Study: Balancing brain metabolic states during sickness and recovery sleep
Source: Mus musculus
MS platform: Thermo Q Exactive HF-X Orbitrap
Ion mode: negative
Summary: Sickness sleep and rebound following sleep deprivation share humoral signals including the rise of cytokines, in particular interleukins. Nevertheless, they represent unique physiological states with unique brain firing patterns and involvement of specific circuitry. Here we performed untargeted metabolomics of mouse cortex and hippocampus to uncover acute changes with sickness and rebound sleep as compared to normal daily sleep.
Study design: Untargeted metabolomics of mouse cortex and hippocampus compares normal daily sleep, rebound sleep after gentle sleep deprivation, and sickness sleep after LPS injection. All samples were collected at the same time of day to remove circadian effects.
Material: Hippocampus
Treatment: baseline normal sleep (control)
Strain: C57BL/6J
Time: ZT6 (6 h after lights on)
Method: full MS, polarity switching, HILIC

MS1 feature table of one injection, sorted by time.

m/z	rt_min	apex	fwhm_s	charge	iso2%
80.0116	16.00	3.0e6	12	-	-
206.9494	16.00	2.9e6	11	-	-
78.9589	16.00	2.8e6	7	-	-
479.8307	16.00	2.2e6	12	1	-
585.7951	16.00	1.5e6	11	1	-
272.9212	16.00	1.4e6	11	-	-
312.9136	16.00	1.1e6	10	-	-
552.8092	16.00	9.1e5	11	-	-
532.8129	16.00	6.0e5	11	-	-
453.8491	16.00	5.8e5	10	-	-
665.4387	16.00	4.4e5	9	-	-
736.0822	16.00	4.1e5	9	-	-
302.9022	16.00	3.6e5	19	-	-
643.4476	16.00	3.6e5	9	-	-
654.7873	16.00	3.4e5	8	-	-
625.4468	16.00	3.1e5	7	-	-
347.8850	16.02	4.7e6	10	1	-
367.8812	16.02	4.5e6	10	-	-
96.9880	16.02	3.9e6	11	-	-
140.9778	16.02	3.8e6	11	-	-
218.9201	16.02	3.7e6	20	-	-
87.0449	16.02	3.4e6	11	-	-
440.8595	16.02	3.1e6	10	1	-
236.9306	16.02	2.8e6	19	-	-
112.0513	16.02	2.6e6	11	-	-
129.0918	16.02	2.5e6	11	-	-
612.7958	16.02	2.3e6	10	-	-
506.8310	16.02	2.1e6	10	1	-
691.7597	16.02	1.1e6	11	-	-
145.9832	16.02	1.1e6	12	-	-
718.7609	16.02	1.0e6	8	-	-
579.8096	16.02	9.6e5	10	-	-
665.7780	16.02	9.5e5	9	-	-
521.8220	16.02	9.5e5	12	-	-
546.8239	16.02	8.8e5	9	-	-
559.8134	16.02	8.7e5	10	-	-
658.7745	16.02	8.6e5	16	-	-
824.7254	16.02	8.5e5	9	-	-
124.0012	16.02	7.8e5	15	-	-
685.7742	16.02	7.2e5	9	1	-
632.7921	16.02	7.2e5	10	-	-
744.7422	16.02	6.6e5	9	-	-
401.3688	16.02	5.9e5	8	-	-
202.9522	16.02	5.1e5	11	-	-
348.3866	16.02	4.6e5	10	2	-
738.7564	16.02	4.4e5	9	-	-
526.8272	16.02	4.3e5	8	-	-
368.3829	16.02	4.0e5	9	-	-
427.3503	16.02	3.5e5	8	2	-
930.6894	16.02	3.0e5	9	-	-
138.0193	16.04	3.7e6	7	-	-
204.9127	16.04	3.0e6	4	-	-
314.8992	16.04	4.9e5	10	-	-
593.7821	16.06	5.0e5	7	-	-
646.7643	16.06	4.9e5	8	-	-
620.7829	16.06	3.8e5	6	-	-
699.7467	16.06	3.7e5	4	-	-
673.7650	16.06	3.4e5	7	-	-
752.7289	16.06	3.4e5	6	-	-
560.7964	16.06	3.3e5	4	-	-
587.7964	16.06	3.3e5	7	-	-
613.7784	16.06	3.1e5	7	-	-
567.8002	16.06	3.0e5	7	-	-
408.8540	16.07	1.5e6	6	-	-
355.8719	16.07	1.2e6	7	-	-
401.8496	16.07	1.1e6	6	-	-
454.8318	16.07	8.8e5	7	-	-
434.8355	16.07	8.6e5	7	-	-
381.8535	16.07	8.1e5	6	-	-
375.8682	16.07	7.9e5	8	-	-
487.8178	16.07	7.1e5	7	-	-
628.7699	16.07	5.3e5	7	-	-
529.8090	16.07	3.6e5	7	-	-
666.7605	16.07	3.0e5	7	-	-
460.8171	16.07	3.0e5	4	-	-
116.9592	16.09	4.5e6	4	-	-
416.8410	16.09	2.8e6	7	-	-
350.8693	16.09	2.5e6	7	-	-
456.8336	16.09	9.7e5	7	-	-
522.8051	16.09	7.2e5	7	-	-
442.8225	16.09	5.7e5	5	-	-
495.8049	16.09	5.4e5	5	-	-
486.8145	16.09	3.9e5	6	-	-
468.8039	16.09	3.9e5	5	-	-
383.8552	16.09	3.7e5	5	-	-
407.8349	16.09	3.4e5	6	-	-
574.7680	16.09	3.3e5	6	-	-
552.7867	16.09	3.2e5	8	-	-
156.9512	16.09	3.0e5	6	-	-
310.8769	16.11	3.4e6	7	-	-
87.0449	16.11	3.3e6	13	-	-
340.8579	16.11	6.5e5	7	-	-
446.8222	16.11	6.1e5	6	-	-
380.8505	16.11	6.0e5	7	-	-
472.8074	16.11	5.8e5	6	-	-
363.8590	16.11	5.4e5	6	-	-
538.7793	16.11	4.0e5	5	-	-
284.8977	16.11	3.9e5	7	-	-
288.8950	16.11	3.9e5	7	-	-
462.8189	16.11	3.7e5	6	-	-
